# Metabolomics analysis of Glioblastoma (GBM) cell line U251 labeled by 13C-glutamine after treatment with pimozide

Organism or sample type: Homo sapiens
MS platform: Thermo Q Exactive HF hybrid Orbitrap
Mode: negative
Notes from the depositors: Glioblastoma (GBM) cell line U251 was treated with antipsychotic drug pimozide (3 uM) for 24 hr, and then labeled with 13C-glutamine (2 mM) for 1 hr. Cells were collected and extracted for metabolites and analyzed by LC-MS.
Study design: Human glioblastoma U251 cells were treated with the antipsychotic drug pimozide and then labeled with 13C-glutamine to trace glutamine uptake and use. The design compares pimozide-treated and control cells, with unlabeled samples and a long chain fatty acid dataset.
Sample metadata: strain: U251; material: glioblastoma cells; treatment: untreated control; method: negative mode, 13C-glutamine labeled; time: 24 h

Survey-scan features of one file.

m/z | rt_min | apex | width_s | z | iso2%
302.966 | 6.66 | 5.0e5 | 1 | 1 | 54
287.911 | 6.66 | 4.3e5 | 1 | - | -
364.889 | 6.66 | 4.2e5 | 1 | - | -
366.885 | 6.66 | 4.1e5 | 1 | - | -
335.796 | 6.66 | 3.9e5 | 1 | - | -
333.799 | 6.66 | 3.3e5 | 1 | - | -
150.031 | 6.66 | 3.2e5 | 1 | - | -
158.082 | 6.66 | 3.0e5 | 4 | - | -
169.834 | 6.66 | 3.0e5 | 1 | - | -
297.822 | 6.66 | 2.8e5 | 1 | - | -
111.020 | 6.66 | 2.6e5 | 1 | - | -
225.989 | 6.66 | 2.1e5 | 1 | - | -
231.999 | 6.66 | 2.1e5 | 1 | - | -
337.792 | 6.66 | 1.7e5 | 0 | - | -
299.819 | 6.66 | 1.7e5 | 1 | - | -
278.054 | 6.66 | 1.7e5 | 1 | - | -
137.892 | 6.66 | 5.7e5 | 1 | - | -
191.105 | 6.66 | 4.1e5 | 2 | - | -
178.054 | 6.66 | 3.9e5 | 1 | - | -
168.991 | 6.66 | 2.8e5 | 1 | - | -
267.016 | 6.66 | 2.2e5 | 1 | - | -
246.937 | 6.66 | 2.1e5 | 2 | - | -
114.020 | 6.66 | 1.7e5 | 1 | - | -
99.020 | 6.66 | 1.5e5 | 2 | - | -
147.030 | 6.66 | 1.2e6 | 1 | - | -
130.051 | 6.66 | 9.6e5 | 1 | - | -
287.052 | 6.66 | 8.6e5 | 2 | 1 | -
132.900 | 6.66 | 8.5e5 | 2 | - | -
157.863 | 6.66 | 8.2e5 | 1 | - | -
88.004 | 6.66 | 7.0e5 | 4 | - | -
156.866 | 6.66 | 5.0e5 | 1 | - | -
167.018 | 6.66 | 4.0e5 | 2 | - | -
145.014 | 6.66 | 3.8e5 | 1 | - | -
151.874 | 6.66 | 3.8e5 | 1 | - | -
101.024 | 6.66 | 3.6e5 | 12 | - | -
184.985 | 6.66 | 3.2e5 | 2 | - | -
162.041 | 6.66 | 2.8e5 | 1 | - | -
145.051 | 6.66 | 2.3e5 | 13 | - | -
244.996 | 6.66 | 2.1e5 | 1 | - | -
238.978 | 6.66 | 2.0e5 | 1 | - | -
228.010 | 6.66 | 1.9e5 | 1 | - | -
252.994 | 6.66 | 1.9e5 | 1 | - | -
146.046 | 6.66 | 1.9e5 | 3 | - | -
138.890 | 6.66 | 1.8e5 | 1 | - | -
160.061 | 6.66 | 1.8e5 | 1 | - | -
245.078 | 6.66 | 1.8e5 | 1 | - | -
616.162 | 6.66 | 1.7e5 | 5 | - | -
125.873 | 6.66 | 1.6e5 | 1 | - | -
180.067 | 6.66 | 1.1e6 | 2 | 1 | -
203.799 | 6.66 | 9.5e5 | 1 | - | -
132.954 | 6.66 | 6.9e5 | 3 | - | -
175.840 | 6.66 | 5.5e5 | 1 | - | -
142.051 | 6.66 | 5.3e5 | 5 | - | -
205.840 | 6.66 | 4.7e5 | 2 | - | -
207.836 | 6.66 | 4.4e5 | 1 | - | -
129.019 | 6.66 | 3.8e5 | 3 | - | -
611.145 | 6.66 | 3.6e5 | 3 | - | -
170.848 | 6.66 | 2.8e5 | 1 | - | -
202.802 | 6.66 | 2.7e5 | 1 | - | -
178.834 | 6.66 | 2.5e5 | 1 | - | -
191.020 | 6.66 | 2.4e5 | 1 | - | -
116.035 | 6.67 | 4.0e5 | 5 | - | -
177.837 | 6.67 | 2.1e5 | 1 | - | -
238.025 | 6.67 | 1.9e5 | 1 | - | -
179.841 | 6.67 | 9.3e5 | 1 | - | -
181.838 | 6.67 | 8.7e5 | 1 | - | -
248.054 | 6.67 | 1.6e5 | 1 | - | -
75.009 | 6.67 | 9.0e5 | 12 | - | -
87.009 | 6.67 | 4.8e5 | 13 | - | -
130.087 | 6.67 | 2.4e5 | 12 | - | -
183.834 | 6.67 | 2.3e5 | 1 | - | -
218.874 | 6.67 | 2.0e5 | 3 | - | -
129.056 | 6.67 | 1.6e5 | 11 | - | -
116.972 | 6.67 | 9.0e5 | 12 | - | -
118.970 | 6.67 | 2.9e5 | 13 | - | -
115.040 | 6.67 | 1.7e5 | 11 | - | -
223.839 | 6.67 | 1.8e5 | 1 | - | -
276.832 | 6.67 | 1.7e5 | 2 | - | -
261.812 | 6.68 | 1.4e6 | 2 | 1 | -
221.842 | 6.68 | 9.0e5 | 1 | - | -
260.815 | 6.68 | 7.2e5 | 1 | - | -
219.845 | 6.68 | 1.3e6 | 1 | - | -
177.971 | 6.68 | 8.1e5 | 3 | - | -
246.874 | 6.68 | 2.4e5 | 1 | - | -
160.915 | 6.68 | 2.2e5 | 4 | - | -
220.871 | 6.68 | 2.1e5 | 3 | - | -
162.913 | 6.68 | 1.7e5 | 3 | - | -
116.072 | 6.68 | 1.6e5 | 11 | - | -
100.934 | 6.68 | 7.3e5 | 4 | - | -
232.854 | 6.68 | 7.0e5 | 1 | - | -
234.851 | 6.68 | 5.6e5 | 1 | - | -
244.877 | 6.68 | 4.2e5 | 1 | - | -
215.877 | 6.68 | 3.8e5 | 1 | - | -
144.923 | 6.68 | 3.7e5 | 5 | - | -
196.877 | 6.68 | 2.5e5 | 1 | - | -
230.900 | 6.68 | 1.8e5 | 6 | - | -
315.833 | 6.68 | 1.2e6 | 1 | 1 | 82
213.880 | 6.68 | 8.8e5 | 2 | - | -
179.968 | 6.68 | 3.4e5 | 3 | - | -
319.826 | 6.68 | 2.6e5 | 1 | - | -
228.903 | 6.68 | 2.5e5 | 6 | - | -
177.903 | 6.68 | 2.4e5 | 1 | - | -
278.829 | 6.68 | 2.4e5 | 3 | - | -
304.962 | 6.68 | 1.7e5 | 1 | - | -
220.983 | 6.68 | 1.7e5 | 4 | - | -
136.024 | 6.69 | 4.9e5 | 2 | - | -
165.019 | 6.69 | 4.5e5 | 1 | - | -
115.004 | 6.69 | 2.8e5 | 3 | - | -
231.932 | 6.69 | 2.5e5 | 1 | - | -
117.929 | 6.69 | 2.2e5 | 2 | - | -
121.029 | 6.69 | 2.0e5 | 2 | - | -
288.858 | 6.69 | 1.6e5 | 4 | - | -
132.868 | 6.69 | 1.3e6 | 3 | - | -
134.865 | 6.69 | 1.3e6 | 3 | - | -
188.000 | 6.69 | 9.2e5 | 3 | - | -
172.991 | 6.69 | 8.2e5 | 4 | 1 | 6
136.863 | 6.69 | 4.5e5 | 3 | - | -
115.921 | 6.69 | 2.4e5 | 6 | - | -
195.906 | 6.69 | 1.6e5 | 1 | - | -
209.934 | 6.69 | 6.8e5 | 1 | - | -
212.927 | 6.69 | 4.6e5 | 1 | - | -
211.931 | 6.69 | 3.0e5 | 1 | - | -
235.953 | 6.69 | 1.9e5 | 1 | - | -
176.949 | 6.69 | 1.7e5 | 1 | - | -
134.950 | 6.69 | 1.6e5 | 2 | - | -
288.908 | 6.69 | 8.1e5 | 1 | - | -
287.911 | 6.69 | 2.7e5 | 1 | - | -
144.992 | 6.69 | 2.0e5 | 7 | - | -
364.890 | 6.69 | 2.0e5 | 1 | 1 | 56
149.008 | 6.70 | 1.5e6 | 3 | 1 | 5
147.012 | 6.70 | 1.3e6 | 12 | 1 | -
232.924 | 6.70 | 4.1e5 | 2 | - | -
293.977 | 6.70 | 3.6e5 | 1 | 1 | 16
169.014 | 6.70 | 2.5e5 | 2 | - | -
68.996 | 6.70 | 1.9e5 | 9 | - | -
174.954 | 6.70 | 2.7e5 | 9 | - | -
189.039 | 6.70 | 2.3e5 | 3 | - | -
310.905 | 6.70 | 1.8e5 | 5 | - | -
300.075 | 6.70 | 3.6e5 | 2 | 1 | -
184.960 | 6.71 | 1.7e5 | 10 | - | -
98.972 | 6.71 | 2.8e5 | 10 | - | -
296.890 | 6.71 | 2.0e5 | 7 | - | -
187.043 | 6.71 | 1.9e5 | 11 | - | -
242.078 | 6.71 | 1.9e5 | 4 | - | -
170.944 | 6.72 | 4.2e5 | 11 | - | -
119.947 | 6.73 | 2.0e5 | 7 | - | -
259.004 | 6.73 | 6.2e5 | 5 | - | -
172.942 | 6.74 | 1.5e5 | 11 | - | -
245.043 | 6.77 | 4.5e5 | 4 | - | -
192.988 | 6.77 | 3.5e5 | 5 | - | -
162.041 | 6.77 | 2.0e5 | 5 | - | -
161.046 | 6.77 | 2.1e5 | 5 | - | -
216.036 | 6.77 | 5.8e5 | 4 | - | -
218.033 | 6.77 | 2.0e5 | 4 | - | -
179.056 | 6.78 | 1.5e6 | 4 | 1 | -
225.061 | 6.78 | 1.1e6 | 4 | 1 | -
89.024 | 6.78 | 1.1e6 | 13 | - | -
203.017 | 6.78 | 3.6e5 | 6 | - | -
119.035 | 6.78 | 2.4e5 | 5 | - | -
113.024 | 6.78 | 1.8e5 | 5 | - | -
272.090 | 6.78 | 1.8e5 | 6 | - | -
275.054 | 6.79 | 2.0e5 | 9 | - | -
136.024 | 6.79 | 5.0e5 | 5 | - | -
193.017 | 6.79 | 2.8e5 | 11 | - | -
222.984 | 6.79 | 2.7e5 | 5 | - | -
103.015 | 6.79 | 2.3e5 | 11 | - | -
226.997 | 6.79 | 2.1e5 | 6 | - | -
72.993 | 6.79 | 1.9e5 | 10 | - | -
205.015 | 6.79 | 1.7e5 | 5 | - | -
357.104 | 6.79 | 1.5e5 | 4 | - | -
69.009 | 6.80 | 2.1e5 | 11 | - | -
115.004 | 6.80 | 2.0e5 | 5 | - | -
122.975 | 6.80 | 1.5e5 | 11 | - | -
231.062 | 6.80 | 3.2e5 | 4 | - | -
347.075 | 6.80 | 2.0e5 | 3 | - | -
214.999 | 6.80 | 1.9e5 | 9 | - | -
119.017 | 6.80 | 1.6e5 | 5 | - | -
135.022 | 6.80 | 3.8e5 | 5 | - | -
201.002 | 6.81 | 2.1e5 | 5 | - | -
142.982 | 6.81 | 3.0e5 | 9 | - | -
154.947 | 6.82 | 2.0e5 | 9 | - | -
172.958 | 6.82 | 1.2e6 | 9 | - | -
155.002 | 6.82 | 6.0e5 | 10 | - | -
218.963 | 6.82 | 3.9e5 | 8 | - | -
94.981 | 6.82 | 1.8e5 | 10 | - | -
134.047 | 6.82 | 4.1e5 | 9 | - | -
296.138 | 6.83 | 2.1e5 | 1 | - | -
130.051 | 6.83 | 3.2e5 | 2 | - | -
306.167 | 6.83 | 2.5e5 | 1 | - | -
252.947 | 6.84 | 3.7e5 | 10 | - | -
240.929 | 6.84 | 2.1e5 | 10 | - | -
238.931 | 6.84 | 6.5e5 | 10 | - | -
306.919 | 6.84 | 4.2e5 | 2 | - | -
320.934 | 6.84 | 3.7e5 | 2 | - | -
268.921 | 6.84 | 1.7e5 | 2 | - | -
472.883 | 6.84 | 1.5e5 | 1 | - | -
263.097 | 6.84 | 1.4e6 | 1 | 1 | -
88.040 | 6.84 | 1.2e6 | 1 | - | -
322.893 | 6.84 | 3.8e5 | 2 | - | -
336.908 | 6.84 | 3.3e5 | 2 | - | -
404.895 | 6.84 | 2.3e5 | 2 | - | -
188.021 | 6.84 | 2.2e5 | 1 | - | -
307.123 | 6.84 | 2.0e5 | 1 | - | -
390.880 | 6.84 | 1.8e5 | 1 | - | -
432.001 | 6.84 | 1.7e5 | 1 | - | -
338.905 | 6.84 | 1.5e5 | 1 | - | -
324.890 | 6.84 | 1.5e5 | 2 | - | -
130.062 | 6.85 | 1.5e6 | 1 | 1 | -
349.998 | 6.85 | 3.8e5 | 1 | - | -
254.905 | 6.85 | 3.3e5 | 2 | - | -
323.118 | 6.85 | 3.1e5 | 1 | - | -
118.931 | 6.85 | 5.4e5 | 2 | - | -
214.024 | 6.85 | 5.2e5 | 1 | - | -
282.011 | 6.85 | 2.1e5 | 1 | - | -
120.928 | 6.85 | 2.1e5 | 2 | - | -
226.936 | 6.85 | 1.9e5 | 1 | - | -
365.972 | 6.85 | 1.6e5 | 1 | - | -
338.867 | 6.85 | 1.6e5 | 1 | - | -
514.859 | 6.85 | 1.3e6 | 1 | 1 | 23
446.873 | 6.85 | 1.2e6 | 1 | - | -
378.885 | 6.85 | 1.1e6 | 1 | - | -
364.870 | 6.85 | 1.0e6 | 1 | - | -
528.875 | 6.85 | 9.4e5 | 1 | - | -
432.857 | 6.85 | 8.0e5 | 1 | - | -
500.843 | 6.85 | 7.5e5 | 1 | - | -
596.861 | 6.85 | 7.2e5 | 1 | - | -
582.846 | 6.85 | 7.0e5 | 1 | - | -
460.889 | 6.85 | 6.4e5 | 1 | - | -
308.939 | 6.85 | 6.1e5 | 1 | - | -
296.882 | 6.85 | 4.5e5 | 1 | - | -
610.878 | 6.85 | 4.4e5 | 1 | - | -
664.847 | 6.85 | 4.3e5 | 1 | - | -
212.921 | 6.85 | 4.2e5 | 1 | - | -
530.833 | 6.85 | 4.1e5 | 1 | - | -
392.901 | 6.85 | 4.0e5 | 1 | - | -
390.943 | 6.85 | 3.7e5 | 1 | - | -
568.831 | 6.85 | 3.4e5 | 1 | - | -
542.891 | 6.85 | 3.4e5 | 1 | - | -
678.867 | 6.85 | 3.3e5 | 1 | - | -
598.818 | 6.85 | 3.1e5 | 1 | - | -
612.835 | 6.85 | 3.1e5 | 1 | - | -
154.062 | 6.85 | 3.1e5 | 1 | - | -
448.871 | 6.85 | 3.1e5 | 1 | - | -
310.898 | 6.85 | 2.7e5 | 1 | - | -
380.884 | 6.85 | 2.4e5 | 1 | - | -
366.868 | 6.85 | 2.3e5 | 1 | - | -
417.985 | 6.85 | 2.3e5 | 1 | - | -
474.905 | 6.85 | 2.2e5 | 1 | - | -
680.823 | 6.85 | 2.1e5 | 1 | - | -
462.847 | 6.85 | 2.0e5 | 1 | - | -
448.832 | 6.85 | 1.9e5 | 1 | - | -
516.817 | 6.85 | 1.9e5 | 1 | - | -
544.848 | 6.85 | 1.8e5 | 1 | - | -
584.847 | 6.85 | 1.8e5 | 1 | - | -
434.855 | 6.85 | 1.7e5 | 1 | - | -
636.817 | 6.85 | 1.6e5 | 1 | - | -
210.962 | 6.85 | 1.6e6 | 1 | - | -
484.870 | 6.85 | 1.3e6 | 1 | 1 | 14
526.917 | 6.85 | 8.0e5 | 1 | - | -
458.930 | 6.85 | 5.6e5 | 1 | - | -
156.991 | 6.85 | 4.1e5 | 1 | - | -
650.831 | 6.85 | 4.0e5 | 1 | - | -
224.978 | 6.85 | 2.8e5 | 1 | - | -
732.839 | 6.85 | 2.5e5 | 1 | - | -
540.932 | 6.85 | 2.4e5 | 1 | - | -
608.920 | 6.85 | 2.4e5 | 1 | - | -
620.845 | 6.85 | 2.3e5 | 1 | - | -
566.873 | 6.86 | 1.5e6 | 1 | - | -
580.889 | 6.86 | 1.3e6 | 1 | 1 | 15
442.956 | 6.86 | 1.3e6 | 2 | - | -
648.875 | 6.86 | 9.2e5 | 1 | - | -
374.968 | 6.86 | 9.0e5 | 2 | - | -
594.905 | 6.86 | 8.5e5 | 1 | - | -
552.856 | 6.86 | 6.7e5 | 1 | - | -
662.892 | 6.86 | 6.0e5 | 1 | - | -
716.863 | 6.86 | 4.1e5 | 1 | - | -
306.981 | 6.86 | 2.8e5 | 1 | - | -
702.849 | 6.86 | 2.5e5 | 1 | - | -
676.908 | 6.86 | 2.3e5 | 1 | - | -
568.874 | 6.86 | 2.3e5 | 1 | - | -
784.853 | 6.86 | 2.1e5 | 1 | - | -
634.859 | 6.86 | 5.9e5 | 1 | - | -
592.946 | 6.86 | 5.1e5 | 1 | - | -
730.880 | 6.86 | 2.8e5 | 1 | - | -
578.931 | 6.86 | 1.4e6 | 1 | 1 | -
618.887 | 6.86 | 9.5e5 | 1 | - | -
646.919 | 6.86 | 8.0e5 | 1 | - | -
714.906 | 6.86 | 4.6e5 | 1 | - | -
700.890 | 6.86 | 4.5e5 | 1 | - | -
524.959 | 6.86 | 4.1e5 | 2 | - | -
456.971 | 6.86 | 2.3e5 | 1 | - | -
632.903 | 6.86 | 1.1e6 | 1 | 1 | -
536.884 | 6.86 | 7.5e5 | 1 | - | -
660.933 | 6.86 | 3.9e5 | 1 | - | -
604.870 | 6.86 | 3.6e5 | 1 | - | -
686.876 | 6.86 | 2.9e5 | 1 | - | -
768.879 | 6.86 | 2.6e5 | 1 | - | -
728.921 | 6.86 | 2.0e5 | 1 | - | -
782.892 | 6.86 | 2.0e5 | 1 | - | -
359.998 | 6.87 | 1.9e5 | 1 | - | -
334.024 | 6.87 | 6.2e5 | 4 | - | -
416.027 | 6.87 | 2.5e5 | 2 | - | -
266.037 | 6.87 | 7.3e5 | 2 | - | -
212.065 | 6.87 | 3.3e5 | 2 | - | -
348.040 | 6.87 | 2.7e5 | 2 | - | -
402.012 | 6.87 | 2.6e5 | 3 | - | -
617.933 | 6.87 | 2.2e5 | 1 | - | -
484.014 | 6.87 | 1.6e5 | 1 | - | -
280.052 | 6.87 | 2.3e5 | 2 | - | -
68.996 | 6.87 | 1.6e5 | 1 | - | -
164.039 | 6.89 | 2.5e5 | 3 | - | -
388.922 | 6.89 | 2.0e5 | 3 | - | -
125.011 | 6.90 | 1.7e5 | 2 | - | -
273.997 | 6.90 | 4.3e5 | 3 | - | -
126.003 | 6.90 | 4.2e5 | 3 | - | -
545.946 | 6.90 | 1.8e5 | 2 | - | -
206.010 | 6.91 | 4.9e5 | 3 | - | -
463.944 | 6.91 | 2.3e5 | 2 | - | -
491.975 | 6.91 | 2.0e5 | 2 | - | -
327.969 | 6.91 | 8.9e5 | 3 | - | -
409.973 | 6.91 | 5.0e5 | 3 | - | -
477.960 | 6.91 | 3.2e5 | 3 | - | -
259.982 | 6.91 | 9.2e5 | 3 | - | -
156.028 | 6.91 | 6.9e5 | 2 | - | -
341.985 | 6.91 | 5.1e5 | 3 | - | -
395.957 | 6.91 | 4.5e5 | 3 | - | -
265.047 | 6.91 | 1.7e5 | 2 | - | -
100.934 | 6.92 | 1.7e5 | 3 | - | -
232.026 | 6.92 | 2.8e5 | 4 | - | -
202.012 | 6.92 | 1.7e5 | 2 | - | -
327.079 | 6.92 | 2.2e5 | 1 | - | -
119.054 | 6.92 | 5.7e5 | 3 | - | -
337.986 | 6.92 | 1.6e5 | 3 | - | -
259.091 | 6.93 | 5.9e5 | 2 | - | -
282.057 | 6.93 | 2.2e5 | 2 | - | -
500.035 | 6.93 | 1.7e5 | 2 | - | -
176.010 | 6.93 | 1.6e5 | 3 | - | -
404.016 | 6.93 | 1.5e6 | 3 | 1 | -
390.000 | 6.93 | 1.4e6 | 3 | 1 | -
472.003 | 6.93 | 9.2e5 | 3 | - | -
418.032 | 6.93 | 5.9e5 | 3 | - | -
486.018 | 6.93 | 5.3e5 | 3 | - | -
554.006 | 6.93 | 4.8e5 | 2 | - | -
350.044 | 6.93 | 4.0e5 | 3 | - | -
525.974 | 6.93 | 3.2e5 | 2 | - | -
607.977 | 6.93 | 3.2e5 | 2 | - | -
636.010 | 6.93 | 2.0e5 | 1 | - | -
675.966 | 6.93 | 1.6e5 | 2 | - | -
539.990 | 6.94 | 5.8e5 | 3 | - | -
457.988 | 6.94 | 5.8e5 | 3 | - | -
621.994 | 6.94 | 3.0e5 | 2 | - | -
689.982 | 6.94 | 2.0e5 | 2 | - | -
74.025 | 6.94 | 3.4e5 | 3 | - | -
568.022 | 6.94 | 2.2e5 | 2 | - | -
201.057 | 6.94 | 2.1e5 | 2 | - | -
438.076 | 6.94 | 1.9e5 | 3 | - | -
370.088 | 6.95 | 3.2e5 | 2 | - | -
302.101 | 6.95 | 4.7e5 | 4 | - | -
685.917 | 6.96 | 2.0e5 | 2 | - | -
113.981 | 6.96 | 7.6e5 | 21 | - | -
520.909 | 6.97 | 1.5e6 | 16 | - | -
317.951 | 6.97 | 1.2e6 | 20 | - | -
181.976 | 6.97 | 9.8e5 | 19 | - | -
467.941 | 6.97 | 9.0e5 | 15 | - | -
691.925 | 6.97 | 2.0e5 | 2 | - | -
509.987 | 6.97 | 2.3e5 | 1 | - | -
119.017 | 6.98 | 2.0e5 | 1 | - | -
603.915 | 6.98 | 2.3e5 | 2 | - | -
187.005 | 6.98 | 2.1e5 | 1 | - | -
699.934 | 6.98 | 1.9e5 | 2 | - | -
182.991 | 6.98 | 3.3e5 | 1 | - | -
834.905 | 6.98 | 2.3e5 | 1 | - | -
550.944 | 6.99 | 2.5e5 | 7 | - | -
127.051 | 6.99 | 2.3e5 | 2 | - | -
714.905 | 6.99 | 2.2e5 | 1 | - | -
109.986 | 6.99 | 3.5e5 | 17 | - | -
108.013 | 6.99 | 2.7e5 | 2 | - | -
820.891 | 6.99 | 2.4e5 | 2 | - | -
732.924 | 6.99 | 2.3e5 | 1 | - | -
536.927 | 6.99 | 2.0e5 | 3 | - | -
176.000 | 7.00 | 4.8e5 | 3 | - | -
145.062 | 7.00 | 1.2e6 | 3 | - | -
314.084 | 7.00 | 5.3e5 | 3 | - | -
370.014 | 7.00 | 3.0e5 | 2 | - | -
572.019 | 7.01 | 1.3e6 | 3 | - | -
490.015 | 7.01 | 1.2e6 | 3 | - | -
450.059 | 7.01 | 1.2e6 | 3 | - | -
586.034 | 7.01 | 9.7e5 | 3 | - | -
382.071 | 7.01 | 9.2e5 | 3 | - | -
149.075 | 7.01 | 9.0e5 | 3 | - | -
133.052 | 7.01 | 8.0e5 | 3 | - | -
558.002 | 7.01 | 6.7e5 | 3 | - | -
640.006 | 7.01 | 5.9e5 | 3 | - | -
323.146 | 7.01 | 5.8e5 | 2 | - | -
532.062 | 7.01 | 3.8e5 | 2 | - | -
668.037 | 7.01 | 3.5e5 | 3 | - | -
736.025 | 7.01 | 3.2e5 | 1 | - | -
349.024 | 7.01 | 2.6e5 | 2 | - | -
353.037 | 7.01 | 2.3e5 | 2 | - | -
132.068 | 7.01 | 1.4e6 | 3 | - | -
